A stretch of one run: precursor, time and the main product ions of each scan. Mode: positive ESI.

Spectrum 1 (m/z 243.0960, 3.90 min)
<pre>
x:103.059; height:7
x:118.070; height:10
x:130.070; height:12
x:145.080; height:20
x:157.068; height:6
x:170.075; height:34
x:172.091; height:100
x:173.094; height:7
x:189.045; height:6
x:198.070; height:85
x:199.071; height:13
x:200.086; height:15
x:216.081; height:63
x:243.092; height:61
</pre>

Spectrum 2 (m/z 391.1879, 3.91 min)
<pre>
x:86.102; height:45
x:110.076; height:8
x:120.085; height:9
x:130.070; height:36
x:132.086; height:26
x:144.084; height:21
x:159.096; height:100
x:160.099; height:7
x:170.064; height:27
x:180.106; height:10
x:188.073; height:11
x:199.183; height:12
x:217.101; height:6
x:245.095; height:19
</pre>

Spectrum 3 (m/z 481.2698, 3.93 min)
<pre>
x:85.034; height:38
x:86.102; height:37
x:110.077; height:21
x:120.086; height:59
x:126.026; height:57
x:149.136; height:25
x:156.081; height:21
x:173.133; height:76
x:187.148; height:28
x:201.127; height:33
x:231.162; height:30
x:302.144; height:23
x:356.247; height:100
x:357.250; height:21
</pre>

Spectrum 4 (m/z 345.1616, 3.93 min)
<pre>
x:81.076; height:7
x:86.101; height:9
x:120.085; height:7
x:137.064; height:10
x:146.065; height:7
x:159.094; height:8
x:215.125; height:6
x:273.134; height:100
x:274.137; height:10
x:281.092; height:8
x:287.152; height:12
x:299.105; height:10
x:309.089; height:10
x:327.099; height:17
</pre>

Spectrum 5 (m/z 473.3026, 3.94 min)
<pre>
x:86.102; height:100
x:116.076; height:30
x:120.085; height:76
x:187.148; height:64
x:200.144; height:84
x:201.128; height:37
x:206.120; height:71
x:215.142; height:31
x:228.136; height:30
x:229.158; height:48
x:245.191; height:28
x:263.143; height:69
x:304.205; height:29
x:322.214; height:38
</pre>

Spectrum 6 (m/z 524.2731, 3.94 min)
<pre>
x:86.102; height:21
x:117.059; height:11
x:120.085; height:37
x:129.108; height:10
x:136.079; height:20
x:147.115; height:8
x:200.095; height:11
x:218.106; height:100
x:228.093; height:14
x:245.118; height:13
x:263.141; height:9
x:313.181; height:13
x:331.190; height:31
x:407.328; height:9
</pre>

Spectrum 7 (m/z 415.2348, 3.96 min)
<pre>
x:72.087; height:12
x:107.054; height:26
x:120.085; height:21
x:137.064; height:70
x:149.064; height:9
x:159.095; height:22
x:220.136; height:100
x:221.140; height:18
x:237.163; height:53
x:238.167; height:11
x:250.147; height:77
x:251.151; height:15
x:267.173; height:44
x:413.251; height:12
</pre>

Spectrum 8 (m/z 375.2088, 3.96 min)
<pre>
x:120.085; height:6
x:297.078; height:3
x:303.181; height:100
x:304.185; height:11
</pre>

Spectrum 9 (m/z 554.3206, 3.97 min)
<pre>
x:86.101; height:16
x:120.085; height:37
x:198.095; height:17
x:212.132; height:29
x:233.168; height:16
x:264.127; height:73
x:282.137; height:21
x:311.178; height:100
x:312.182; height:18
x:339.172; height:27
x:341.189; height:37
x:359.199; height:56
x:470.267; height:47
x:500.276; height:21
</pre>

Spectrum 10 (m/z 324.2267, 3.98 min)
<pre>
x:86.101; height:35
x:91.059; height:30
x:105.075; height:50
x:109.070; height:16
x:119.090; height:21
x:131.090; height:36
x:132.106; height:14
x:133.105; height:100
x:147.121; height:45
x:149.100; height:31
x:151.079; height:19
x:151.116; height:19
x:175.115; height:24
x:193.126; height:19
</pre>

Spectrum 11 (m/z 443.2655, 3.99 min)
<pre>
x:86.101; height:7
x:107.054; height:15
x:120.084; height:7
x:130.127; height:17
x:136.080; height:8
x:137.064; height:5
x:206.121; height:100
x:207.124; height:14
x:250.147; height:6
x:277.196; height:8
x:278.176; height:23
x:279.179; height:4
x:295.204; height:35
x:296.207; height:7
</pre>

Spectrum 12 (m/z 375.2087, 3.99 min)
<pre>
x:120.085; height:11
x:135.121; height:4
x:303.180; height:100
x:304.183; height:13
x:305.184; height:3
</pre>

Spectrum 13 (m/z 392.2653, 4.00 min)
<pre>
x:86.102; height:74
x:120.085; height:100
x:121.088; height:9
x:135.121; height:9
x:159.093; height:13
x:166.091; height:9
x:167.073; height:9
x:199.184; height:27
x:233.167; height:13
x:271.172; height:7
x:279.173; height:16
x:342.245; height:12
x:359.272; height:11
x:377.280; height:18
</pre>

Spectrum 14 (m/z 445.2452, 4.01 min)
<pre>
x:72.087; height:6
x:137.064; height:65
x:138.067; height:6
x:179.074; height:12
x:206.121; height:10
x:250.147; height:100
x:251.150; height:17
x:267.173; height:71
x:268.177; height:12
x:295.205; height:3
</pre>

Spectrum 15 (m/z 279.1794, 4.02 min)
<pre>
x:103.060; height:5
x:120.085; height:76
x:121.088; height:8
x:177.015; height:34
x:193.977; height:15
x:235.002; height:100
x:236.006; height:10
x:239.152; height:4
</pre>

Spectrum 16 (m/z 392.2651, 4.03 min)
<pre>
x:86.102; height:90
x:110.076; height:14
x:120.085; height:100
x:159.093; height:12
x:175.077; height:10
x:187.149; height:10
x:199.184; height:22
x:233.167; height:25
x:271.172; height:12
x:317.159; height:13
x:318.164; height:14
x:359.272; height:15
x:377.282; height:26
x:390.184; height:15
</pre>

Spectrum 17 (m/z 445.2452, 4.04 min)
<pre>
x:72.087; height:7
x:137.064; height:76
x:138.067; height:7
x:179.074; height:14
x:250.147; height:100
x:251.150; height:17
x:267.174; height:66
x:268.177; height:11
</pre>

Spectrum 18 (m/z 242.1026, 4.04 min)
<pre>
x:94.046; height:9
x:119.090; height:5
x:122.041; height:20
x:137.064; height:100
x:138.066; height:7
x:150.072; height:7
x:160.995; height:16
x:179.005; height:30
x:197.016; height:40
x:198.020; height:7
x:205.088; height:6
x:211.080; height:6
x:215.026; height:27
x:229.088; height:14
</pre>

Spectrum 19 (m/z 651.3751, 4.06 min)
<pre>
x:229.158; height:28
x:264.126; height:63
x:282.137; height:40
x:311.178; height:47
x:339.173; height:36
x:341.189; height:61
x:359.199; height:100
x:369.183; height:46
x:377.210; height:38
x:387.194; height:66
x:405.204; height:26
x:452.257; height:29
x:482.267; height:34
x:500.278; height:31
</pre>

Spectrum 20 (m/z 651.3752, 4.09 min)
<pre>
x:229.158; height:27
x:264.126; height:64
x:282.137; height:42
x:311.179; height:50
x:339.173; height:40
x:341.189; height:71
x:359.199; height:100
x:369.184; height:45
x:377.210; height:38
x:387.194; height:62
x:405.204; height:26
x:452.256; height:29
x:482.267; height:32
x:500.277; height:28
</pre>

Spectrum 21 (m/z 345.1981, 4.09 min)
<pre>
x:273.170; height:100
x:274.174; height:11
</pre>

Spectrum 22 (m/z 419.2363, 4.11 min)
<pre>
x:86.101; height:4
x:167.074; height:11
x:181.053; height:6
x:208.076; height:3
x:347.207; height:100
x:348.210; height:15
</pre>

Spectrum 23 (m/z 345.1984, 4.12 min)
<pre>
x:273.170; height:100
x:274.174; height:10
</pre>

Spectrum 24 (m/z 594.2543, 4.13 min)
<pre>
x:126.027; height:20
x:208.067; height:21
x:227.146; height:15
x:253.162; height:11
x:317.230; height:12
x:335.240; height:74
x:336.244; height:24
x:353.250; height:22
x:378.176; height:6
x:460.254; height:69
x:461.257; height:20
x:478.265; height:100
x:479.267; height:32
x:480.266; height:7
</pre>

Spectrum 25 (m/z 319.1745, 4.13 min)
<pre>
x:106.071; height:7
x:124.080; height:7
x:132.085; height:6
x:134.064; height:21
x:135.072; height:7
x:136.079; height:4
x:148.080; height:100
x:149.085; height:13
x:166.090; height:68
x:167.093; height:4
x:176.074; height:11
x:194.085; height:73
x:195.088; height:4
x:259.147; height:5
</pre>

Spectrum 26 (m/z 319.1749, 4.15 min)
<pre>
x:106.069; height:8
x:120.086; height:5
x:132.084; height:6
x:134.064; height:25
x:135.073; height:10
x:148.079; height:100
x:149.085; height:15
x:166.090; height:51
x:167.092; height:5
x:176.074; height:13
x:177.079; height:4
x:194.085; height:65
x:195.089; height:5
x:259.146; height:6
</pre>

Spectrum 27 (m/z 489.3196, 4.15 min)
<pre>
x:86.102; height:28
x:116.075; height:22
x:120.085; height:47
x:121.088; height:4
x:229.158; height:17
x:233.168; height:100
x:234.171; height:18
x:261.163; height:45
x:262.165; height:10
x:263.142; height:3
x:487.348; height:3
</pre>

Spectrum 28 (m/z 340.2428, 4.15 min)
<pre>
x:59.056; height:5
x:93.074; height:6
x:103.080; height:24
x:105.074; height:6
x:107.053; height:6
x:107.089; height:7
x:117.094; height:5
x:130.070; height:24
x:131.075; height:100
x:136.080; height:5
x:167.075; height:19
x:175.118; height:5
x:271.152; height:12
x:273.170; height:32
</pre>

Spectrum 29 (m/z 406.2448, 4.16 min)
<pre>
x:86.102; height:31
x:100.080; height:19
x:112.117; height:39
x:120.085; height:9
x:126.132; height:14
x:127.090; height:8
x:152.111; height:7
x:169.138; height:63
x:170.141; height:7
x:197.132; height:6
x:213.163; height:100
x:214.166; height:14
x:241.158; height:6
x:279.174; height:7
</pre>

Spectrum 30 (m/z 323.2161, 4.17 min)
<pre>
x:59.053; height:7
x:85.070; height:10
x:103.080; height:36
x:105.075; height:24
x:109.069; height:9
x:119.090; height:15
x:121.106; height:7
x:131.074; height:100
x:132.105; height:8
x:133.105; height:17
x:145.107; height:9
x:147.121; height:11
x:149.102; height:10
x:258.115; height:9
</pre>

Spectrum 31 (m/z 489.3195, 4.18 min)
<pre>
x:70.071; height:3
x:86.102; height:34
x:116.075; height:26
x:120.085; height:54
x:121.088; height:5
x:199.185; height:4
x:229.158; height:19
x:230.162; height:3
x:233.168; height:100
x:234.171; height:23
x:261.162; height:48
x:262.165; height:12
</pre>

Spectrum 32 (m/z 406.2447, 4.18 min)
<pre>
x:86.101; height:38
x:100.080; height:26
x:112.117; height:55
x:120.087; height:8
x:126.132; height:16
x:127.091; height:7
x:166.091; height:7
x:169.137; height:73
x:170.139; height:7
x:213.163; height:100
x:214.166; height:14
x:279.171; height:7
x:313.108; height:20
x:355.122; height:14
</pre>

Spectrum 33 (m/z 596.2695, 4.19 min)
<pre>
x:126.026; height:16
x:199.151; height:5
x:208.067; height:13
x:209.136; height:5
x:213.167; height:5
x:227.146; height:12
x:227.182; height:5
x:319.245; height:15
x:337.255; height:46
x:338.258; height:13
x:462.269; height:100
x:463.272; height:33
x:464.271; height:7
x:480.279; height:8
</pre>

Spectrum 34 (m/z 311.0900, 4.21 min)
<pre>
x:92.054; height:19
x:108.049; height:37
x:127.054; height:3
x:154.065; height:10
x:155.073; height:8
x:156.016; height:42
x:156.081; height:100
x:157.083; height:6
x:173.062; height:8
x:218.026; height:8
x:230.084; height:5
x:245.106; height:12
</pre>

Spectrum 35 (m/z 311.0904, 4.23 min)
<pre>
x:92.054; height:21
x:108.049; height:38
x:127.055; height:4
x:141.058; height:4
x:154.065; height:10
x:155.073; height:8
x:156.016; height:37
x:156.081; height:100
x:157.084; height:6
x:173.062; height:8
x:218.026; height:6
x:230.083; height:5
x:245.106; height:10
</pre>

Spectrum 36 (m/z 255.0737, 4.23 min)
<pre>
x:91.060; height:12
x:119.052; height:8
x:129.074; height:6
x:137.028; height:39
x:145.033; height:7
x:153.074; height:16
x:157.068; height:9
x:171.083; height:8
x:181.068; height:28
x:199.079; height:100
x:200.083; height:11
x:209.068; height:7
x:227.074; height:44
x:237.057; height:25
</pre>

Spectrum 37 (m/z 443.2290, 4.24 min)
<pre>
x:117.038; height:6
x:137.063; height:7
x:145.032; height:31
x:146.035; height:3
x:149.064; height:4
x:163.091; height:3
x:177.058; height:100
x:178.062; height:14
x:181.101; height:5
x:248.181; height:3
x:250.146; height:15
x:267.173; height:19
x:268.177; height:3
</pre>

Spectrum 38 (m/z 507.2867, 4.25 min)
<pre>
x:85.033; height:13
x:119.090; height:14
x:120.085; height:19
x:126.026; height:48
x:137.100; height:15
x:144.106; height:18
x:175.153; height:19
x:185.136; height:16
x:203.147; height:26
x:221.157; height:51
x:381.275; height:15
x:382.262; height:100
x:383.265; height:27
x:435.258; height:32
</pre>

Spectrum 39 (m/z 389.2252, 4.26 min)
<pre>
x:317.196; height:100
x:318.199; height:15
</pre>

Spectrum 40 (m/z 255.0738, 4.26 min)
<pre>
x:91.060; height:21
x:119.052; height:10
x:128.066; height:13
x:129.073; height:9
x:137.027; height:55
x:145.032; height:9
x:152.065; height:17
x:153.073; height:22
x:157.070; height:10
x:171.085; height:10
x:181.068; height:31
x:199.079; height:100
x:227.074; height:47
x:237.060; height:11
</pre>

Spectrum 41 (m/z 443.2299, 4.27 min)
<pre>
x:117.038; height:3
x:145.032; height:30
x:146.037; height:3
x:149.064; height:3
x:177.058; height:100
x:178.062; height:11
x:250.147; height:5
x:265.158; height:7
x:267.174; height:6
</pre>

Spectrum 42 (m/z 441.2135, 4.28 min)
<pre>
x:117.038; height:4
x:145.032; height:34
x:146.036; height:4
x:149.064; height:5
x:177.058; height:100
x:178.062; height:13
x:265.158; height:9
</pre>

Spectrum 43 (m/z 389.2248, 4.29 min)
<pre>
x:317.196; height:100
x:318.200; height:17
x:331.211; height:4
</pre>

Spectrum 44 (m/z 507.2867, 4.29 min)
<pre>
x:85.033; height:14
x:120.085; height:14
x:126.026; height:38
x:137.100; height:13
x:144.106; height:18
x:175.153; height:18
x:185.136; height:16
x:203.145; height:23
x:221.156; height:41
x:381.275; height:14
x:382.260; height:100
x:383.265; height:23
x:435.257; height:38
x:436.264; height:9
</pre>

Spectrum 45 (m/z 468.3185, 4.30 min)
<pre>
x:86.102; height:5
x:110.076; height:48
x:111.079; height:5
x:120.085; height:6
x:156.081; height:100
x:157.084; height:9
x:180.103; height:5
x:187.149; height:4
x:213.163; height:6
x:344.174; height:9
x:345.183; height:9
x:422.305; height:11
x:423.302; height:4
x:466.291; height:12
</pre>

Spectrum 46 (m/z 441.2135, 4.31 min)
<pre>
x:117.037; height:5
x:145.032; height:36
x:146.036; height:4
x:149.063; height:4
x:177.058; height:100
x:178.061; height:12
x:265.157; height:9
</pre>

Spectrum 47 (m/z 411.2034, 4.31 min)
<pre>
x:117.037; height:4
x:119.054; height:4
x:145.033; height:39
x:146.036; height:4
x:147.048; height:45
x:148.051; height:5
x:149.063; height:5
x:177.058; height:100
x:178.062; height:11
x:235.148; height:11
x:265.157; height:9
x:409.218; height:3
</pre>

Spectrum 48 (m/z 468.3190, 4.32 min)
<pre>
x:86.101; height:10
x:110.076; height:58
x:120.086; height:8
x:156.081; height:100
x:157.083; height:11
x:161.137; height:7
x:166.090; height:9
x:180.106; height:8
x:297.164; height:9
x:342.162; height:18
x:344.173; height:10
x:345.181; height:7
x:422.302; height:17
x:466.293; height:19
</pre>

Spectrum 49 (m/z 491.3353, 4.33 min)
<pre>
x:86.102; height:39
x:116.075; height:28
x:120.085; height:100
x:132.106; height:14
x:184.077; height:85
x:185.169; height:45
x:199.185; height:15
x:213.163; height:21
x:229.158; height:21
x:233.168; height:61
x:234.172; height:14
x:261.161; height:35
x:263.142; height:26
x:279.170; height:25
</pre>

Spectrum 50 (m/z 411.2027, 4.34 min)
<pre>
x:117.037; height:6
x:119.054; height:5
x:145.033; height:46
x:146.036; height:5
x:147.049; height:49
x:148.051; height:5
x:149.064; height:7
x:177.058; height:100
x:178.061; height:12
x:218.120; height:5
x:235.147; height:8
x:265.156; height:5
</pre>

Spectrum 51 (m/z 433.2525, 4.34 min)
<pre>
x:144.086; height:4
x:159.095; height:10
x:170.064; height:4
x:247.089; height:3
x:272.179; height:5
x:351.188; height:4
x:361.221; height:100
x:362.225; height:23
</pre>

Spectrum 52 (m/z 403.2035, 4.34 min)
<pre>
x:110.075; height:3
x:120.085; height:5
x:273.169; height:10
x:331.176; height:100
x:332.179; height:17
x:345.190; height:12
x:348.292; height:5
x:357.160; height:4
</pre>

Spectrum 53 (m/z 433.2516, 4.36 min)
<pre>
x:159.096; height:6
x:247.088; height:5
x:272.179; height:3
x:351.185; height:4
x:361.222; height:100
x:362.227; height:23
x:363.227; height:3
</pre>

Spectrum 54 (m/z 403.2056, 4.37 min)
<pre>
x:95.055; height:4
x:120.086; height:7
x:125.100; height:4
x:149.065; height:6
x:161.063; height:5
x:206.062; height:4
x:226.086; height:5
x:273.169; height:14
x:311.096; height:4
x:331.176; height:100
x:332.178; height:18
x:345.188; height:11
x:371.118; height:6
x:401.288; height:5
</pre>

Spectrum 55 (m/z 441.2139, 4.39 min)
<pre>
x:117.038; height:5
x:145.033; height:33
x:146.036; height:3
x:149.064; height:4
x:177.059; height:100
x:178.062; height:12
x:265.158; height:8
</pre>

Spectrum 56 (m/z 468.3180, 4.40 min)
<pre>
x:86.102; height:5
x:110.076; height:57
x:111.078; height:5
x:120.085; height:3
x:156.081; height:100
x:157.084; height:10
x:157.138; height:4
x:159.096; height:4
x:199.184; height:3
x:277.220; height:4
x:422.302; height:18
x:423.303; height:6
x:424.317; height:4
x:466.292; height:6
</pre>

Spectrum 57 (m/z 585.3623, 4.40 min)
<pre>
x:70.071; height:16
x:157.102; height:100
x:169.137; height:50
x:175.123; height:28
x:185.096; height:85
x:215.106; height:17
x:284.164; height:24
x:312.159; height:46
x:343.167; height:22
x:399.191; height:54
x:488.322; height:16
x:498.260; height:17
x:559.358; height:55
x:560.360; height:19
</pre>

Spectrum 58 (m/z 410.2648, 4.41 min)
<pre>
x:85.034; height:27
x:95.090; height:13
x:123.048; height:28
x:135.121; height:18
x:145.033; height:34
x:147.049; height:72
x:163.080; height:22
x:177.058; height:100
x:249.152; height:37
x:279.233; height:17
x:369.066; height:16
x:387.077; height:18
x:393.231; height:21
x:408.275; height:20
</pre>

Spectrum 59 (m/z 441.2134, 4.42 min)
<pre>
x:117.037; height:5
x:145.032; height:33
x:146.036; height:4
x:149.064; height:5
x:177.059; height:100
x:178.061; height:12
x:265.157; height:8
</pre>

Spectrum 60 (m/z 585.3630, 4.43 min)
<pre>
x:70.071; height:11
x:86.102; height:8
x:137.064; height:12
x:157.101; height:43
x:169.137; height:19
x:175.124; height:13
x:185.096; height:38
x:284.164; height:8
x:312.157; height:22
x:343.167; height:100
x:344.171; height:9
x:399.190; height:24
x:498.258; height:10
x:559.358; height:25
</pre>

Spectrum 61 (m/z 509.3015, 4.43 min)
<pre>
x:85.034; height:26
x:126.026; height:38
x:144.106; height:19
x:195.178; height:11
x:255.175; height:11
x:259.194; height:28
x:297.210; height:19
x:330.174; height:16
x:343.165; height:14
x:344.173; height:16
x:348.188; height:11
x:383.295; height:18
x:384.276; height:100
x:385.282; height:27
</pre>

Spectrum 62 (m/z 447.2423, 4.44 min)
<pre>
x:70.071; height:13
x:86.100; height:12
x:107.089; height:11
x:110.075; height:48
x:120.084; height:17
x:133.106; height:12
x:159.096; height:19
x:263.141; height:25
x:296.156; height:35
x:317.195; height:12
x:324.148; height:46
x:375.201; height:100
x:376.203; height:22
x:387.072; height:26
</pre>

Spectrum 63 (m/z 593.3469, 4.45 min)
<pre>
x:343.168; height:100
x:344.174; height:67
x:345.178; height:14
x:466.235; height:6
x:467.242; height:6
x:468.250; height:14
x:469.257; height:11
x:470.262; height:3
x:591.319; height:19
</pre>

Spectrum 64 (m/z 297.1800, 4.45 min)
<pre>
x:110.065; height:15
x:124.081; height:49
x:125.088; height:22
x:126.096; height:20
x:136.079; height:37
x:164.075; height:27
x:211.124; height:38
x:225.141; height:21
x:226.148; height:18
x:269.132; height:20
x:270.143; height:24
x:271.145; height:24
x:283.146; height:22
x:285.163; height:100
</pre>

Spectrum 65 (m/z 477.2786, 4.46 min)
<pre>
x:110.075; height:4
x:120.084; height:6
x:137.065; height:4
x:156.081; height:3
x:187.149; height:4
x:351.182; height:7
x:369.197; height:7
x:405.248; height:100
x:406.247; height:21
x:407.253; height:6
</pre>

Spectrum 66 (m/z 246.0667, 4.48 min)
<pre>
x:115.058; height:3
x:159.031; height:6
x:176.056; height:4
x:182.065; height:20
x:184.078; height:6
x:194.065; height:7
x:195.073; height:3
x:201.041; height:4
x:204.049; height:7
x:212.073; height:13
x:213.080; height:4
x:228.050; height:100
x:229.054; height:8
x:230.050; height:5
</pre>

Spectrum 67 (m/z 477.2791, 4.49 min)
<pre>
x:86.102; height:7
x:107.089; height:7
x:109.107; height:6
x:120.084; height:9
x:156.079; height:8
x:167.077; height:7
x:187.154; height:7
x:301.158; height:7
x:333.180; height:8
x:351.189; height:17
x:369.196; height:16
x:405.247; height:100
x:406.250; height:15
x:475.264; height:8
</pre>

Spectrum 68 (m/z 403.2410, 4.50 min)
<pre>
x:331.212; height:100
x:332.215; height:16
</pre>

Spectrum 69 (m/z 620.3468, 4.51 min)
<pre>
x:206.121; height:100
x:207.121; height:19
x:277.194; height:86
x:278.197; height:17
x:373.179; height:11
x:454.272; height:84
x:455.268; height:32
x:466.234; height:23
x:467.243; height:14
x:472.283; height:69
x:473.286; height:24
x:502.263; height:9
x:520.272; height:10
x:591.318; height:12
</pre>

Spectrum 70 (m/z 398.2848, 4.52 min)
<pre>
x:85.070; height:3
x:103.081; height:23
x:109.106; height:5
x:131.075; height:100
x:132.078; height:8
x:147.082; height:4
x:175.081; height:6
x:331.211; height:76
x:346.280; height:4
x:361.286; height:4
x:381.314; height:5
x:395.242; height:7
x:396.247; height:5
x:396.281; height:4
</pre>

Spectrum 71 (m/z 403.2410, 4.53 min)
<pre>
x:331.212; height:100
x:332.215; height:17
</pre>

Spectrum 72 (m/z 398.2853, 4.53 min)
<pre>
x:103.080; height:20
x:117.096; height:4
x:131.075; height:95
x:132.077; height:6
x:133.104; height:3
x:157.107; height:3
x:331.212; height:100
x:361.292; height:3
x:364.287; height:4
x:379.249; height:3
x:381.313; height:5
x:395.242; height:4
x:396.246; height:9
</pre>

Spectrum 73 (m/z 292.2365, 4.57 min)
<pre>
x:91.060; height:6
x:105.074; height:6
x:107.076; height:5
x:107.091; height:6
x:109.106; height:7
x:110.075; height:19
x:120.083; height:10
x:137.062; height:5
x:151.117; height:12
x:163.139; height:17
x:176.147; height:12
x:246.225; height:32
x:274.220; height:100
x:275.225; height:17
</pre>

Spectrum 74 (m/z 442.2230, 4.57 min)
<pre>
x:137.063; height:100
x:138.067; height:21
x:145.031; height:15
x:177.059; height:61
x:201.057; height:19
x:206.119; height:11
x:250.146; height:58
x:267.173; height:44
x:291.070; height:14
x:298.113; height:13
x:323.094; height:72
x:324.098; height:23
x:422.160; height:21
x:439.188; height:24
</pre>

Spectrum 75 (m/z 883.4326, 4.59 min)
<pre>
x:250.148; height:9
x:315.137; height:17
x:323.094; height:75
x:324.098; height:17
x:422.161; height:16
x:439.188; height:56
x:440.191; height:15
x:493.200; height:10
x:589.256; height:20
x:590.259; height:8
x:615.235; height:9
x:617.250; height:100
x:618.253; height:40
x:619.256; height:10
</pre>

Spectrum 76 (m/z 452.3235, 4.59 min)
<pre>
x:95.067; height:10
x:110.076; height:100
x:112.092; height:13
x:133.033; height:14
x:133.106; height:10
x:137.064; height:50
x:156.081; height:76
x:175.044; height:12
x:177.059; height:10
x:351.182; height:9
x:404.292; height:13
x:406.306; height:48
x:407.307; height:23
x:450.297; height:36
</pre>

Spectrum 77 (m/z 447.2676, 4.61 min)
<pre>
x:110.075; height:5
x:124.079; height:4
x:134.032; height:6
x:136.066; height:5
x:137.064; height:4
x:140.112; height:4
x:156.080; height:4
x:223.136; height:3
x:253.196; height:4
x:351.185; height:4
x:369.201; height:3
x:375.237; height:100
x:376.241; height:20
</pre>

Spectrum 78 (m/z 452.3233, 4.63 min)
<pre>
x:110.076; height:100
x:137.066; height:30
x:142.943; height:16
x:147.120; height:15
x:156.081; height:87
x:159.121; height:12
x:271.206; height:12
x:351.189; height:18
x:369.194; height:16
x:406.307; height:50
x:407.313; height:17
x:408.320; height:15
x:449.261; height:21
x:450.293; height:25
</pre>

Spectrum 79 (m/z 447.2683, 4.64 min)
<pre>
x:136.066; height:4
x:351.185; height:4
x:369.200; height:3
x:375.238; height:100
x:376.242; height:18
x:377.242; height:4
</pre>

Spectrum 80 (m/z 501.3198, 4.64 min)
<pre>
x:86.102; height:7
x:98.101; height:23
x:116.075; height:14
x:126.025; height:4
x:132.085; height:12
x:134.101; height:17
x:217.173; height:49
x:218.175; height:7
x:229.158; height:9
x:245.168; height:100
x:246.171; height:18
x:273.163; height:51
x:274.166; height:11
x:462.270; height:4
</pre>

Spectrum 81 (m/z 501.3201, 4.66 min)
<pre>
x:86.102; height:9
x:98.101; height:38
x:116.075; height:20
x:126.027; height:5
x:132.086; height:15
x:134.101; height:18
x:217.173; height:58
x:218.176; height:9
x:229.159; height:13
x:245.168; height:100
x:246.170; height:21
x:273.162; height:45
x:274.166; height:9
x:462.268; height:5
</pre>

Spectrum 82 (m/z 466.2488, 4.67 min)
<pre>
x:86.102; height:22
x:112.080; height:23
x:124.117; height:12
x:126.132; height:9
x:160.085; height:11
x:169.137; height:21
x:172.120; height:10
x:181.138; height:47
x:225.163; height:100
x:226.167; height:15
x:253.159; height:22
x:273.166; height:19
x:279.174; height:16
x:345.145; height:12
</pre>

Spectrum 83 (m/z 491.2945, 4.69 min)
<pre>
x:107.090; height:3
x:209.137; height:3
x:233.165; height:3
x:351.185; height:10
x:369.198; height:10
x:387.206; height:4
x:419.263; height:100
x:420.266; height:24
x:489.320; height:3
</pre>

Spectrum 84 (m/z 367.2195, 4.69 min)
<pre>
x:91.059; height:61
x:107.092; height:53
x:110.077; height:73
x:120.088; height:48
x:126.025; height:55
x:131.054; height:56
x:131.088; height:63
x:159.125; height:86
x:163.081; height:56
x:178.136; height:52
x:197.137; height:45
x:263.086; height:100
x:349.192; height:44
x:365.193; height:89
</pre>

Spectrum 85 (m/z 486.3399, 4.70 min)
<pre>
x:103.079; height:11
x:110.077; height:11
x:131.075; height:67
x:145.105; height:10
x:156.080; height:12
x:331.167; height:28
x:351.186; height:28
x:359.162; height:100
x:360.167; height:21
x:365.163; height:11
x:367.179; height:10
x:369.198; height:22
x:383.178; height:10
x:419.264; height:90
</pre>

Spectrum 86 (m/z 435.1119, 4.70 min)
<pre>
x:109.107; height:4
x:124.041; height:3
x:173.139; height:3
x:228.051; height:88
x:229.058; height:100
x:230.062; height:17
x:231.055; height:4
x:240.108; height:4
x:293.216; height:5
x:414.233; height:3
x:432.242; height:3
</pre>

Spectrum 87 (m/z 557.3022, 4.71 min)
<pre>
x:126.027; height:12
x:137.064; height:14
x:144.106; height:12
x:148.008; height:100
x:192.105; height:25
x:227.107; height:15
x:288.196; height:19
x:373.203; height:23
x:396.184; height:17
x:428.208; height:12
x:432.276; height:29
x:498.215; height:36
x:554.248; height:73
x:555.248; height:33
</pre>

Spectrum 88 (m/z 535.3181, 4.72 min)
<pre>
x:85.034; height:17
x:121.105; height:13
x:126.026; height:48
x:144.106; height:15
x:147.122; height:10
x:213.167; height:10
x:249.188; height:42
x:250.193; height:10
x:409.307; height:17
x:410.293; height:100
x:411.296; height:31
x:462.268; height:12
x:463.287; height:22
x:533.344; height:13
</pre>

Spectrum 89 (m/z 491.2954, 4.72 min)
<pre>
x:137.065; height:8
x:149.101; height:8
x:245.156; height:8
x:258.189; height:9
x:287.166; height:11
x:304.193; height:7
x:349.171; height:9
x:351.188; height:12
x:367.132; height:30
x:368.136; height:10
x:369.197; height:13
x:405.197; height:9
x:419.263; height:100
x:420.267; height:27
</pre>

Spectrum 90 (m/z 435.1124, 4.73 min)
<pre>
x:109.106; height:15
x:139.116; height:20
x:146.031; height:15
x:170.105; height:17
x:216.109; height:54
x:228.050; height:84
x:229.059; height:100
x:242.124; height:16
x:276.127; height:15
x:293.214; height:24
x:300.129; height:24
x:351.189; height:19
x:369.196; height:20
x:414.235; height:29
</pre>

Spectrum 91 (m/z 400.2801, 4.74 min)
<pre>
x:85.034; height:98
x:93.076; height:19
x:95.091; height:22
x:119.091; height:31
x:123.085; height:23
x:131.054; height:19
x:137.101; height:42
x:144.106; height:29
x:175.152; height:51
x:185.136; height:34
x:203.146; height:45
x:221.157; height:100
x:228.051; height:20
x:331.214; height:74
</pre>

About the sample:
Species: Mus musculus
MS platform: impact
Latitude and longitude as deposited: 32.84 N, 117.26 W
Material: feces
Treatment: uninfected control
Infection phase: post
Health: healthy
Method: LC-MS C18 positive ESI, maXis Impact
Extract: 50% methanol
Time: day 17 post-infection
Accession: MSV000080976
